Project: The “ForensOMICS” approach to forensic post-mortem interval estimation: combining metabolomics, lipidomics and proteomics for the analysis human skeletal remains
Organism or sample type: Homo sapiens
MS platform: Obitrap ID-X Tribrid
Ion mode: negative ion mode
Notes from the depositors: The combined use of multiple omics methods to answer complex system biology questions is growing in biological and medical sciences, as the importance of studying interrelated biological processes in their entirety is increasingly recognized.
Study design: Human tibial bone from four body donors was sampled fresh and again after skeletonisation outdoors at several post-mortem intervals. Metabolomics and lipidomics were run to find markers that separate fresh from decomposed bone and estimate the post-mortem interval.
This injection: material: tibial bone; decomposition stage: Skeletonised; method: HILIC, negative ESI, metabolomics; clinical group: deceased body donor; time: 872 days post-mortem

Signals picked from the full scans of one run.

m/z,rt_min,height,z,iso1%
811.541,3.06,5.5e4,1,70
632.454,3.07,2.2e5,1,41
574.413,3.07,6.0e4,-,-
419.351,3.08,2.1e5,1,30
1007.602,3.08,1.7e5,-,-
463.341,3.08,1.3e5,1,31
495.366,3.08,6.6e4,-,-
996.559,3.08,5.5e4,-,-
1121.580,3.08,5.4e4,1,72
503.393,3.09,1.7e5,1,32
493.362,3.09,1.2e5,-,-
772.374,3.11,7.4e4,-,-
445.258,3.11,7.2e4,-,-
726.510,3.11,5.6e4,-,-
715.475,3.11,4.8e4,1,47
726.384,3.11,4.7e4,-,-
667.462,3.12,7.2e4,-,-
725.503,3.12,6.8e4,-,-
657.432,3.12,4.9e4,-,-
506.310,3.13,2.2e5,1,26
497.419,3.13,1.2e5,1,39
578.383,3.13,8.4e4,1,33
496.282,3.13,8.1e4,-,-
627.445,3.13,7.1e4,-,-
736.500,3.13,6.1e4,-,-
810.474,3.13,6.0e4,-,-
977.595,3.13,5.8e4,1,76
967.566,3.13,5.1e4,-,-
369.299,3.14,1.8e5,1,21
494.337,3.14,1.7e5,-,-
620.287,3.14,1.3e5,1,47
634.469,3.14,1.1e5,-,-
523.300,3.14,9.4e4,1,34
615.404,3.14,9.3e4,1,49
833.598,3.14,6.9e4,-,-
655.418,3.14,5.7e4,1,44
491.295,3.16,6.2e4,-,-
397.367,3.17,1.4e5,1,34
407.119,3.17,7.7e4,-,-
749.465,3.18,2.0e5,1,43
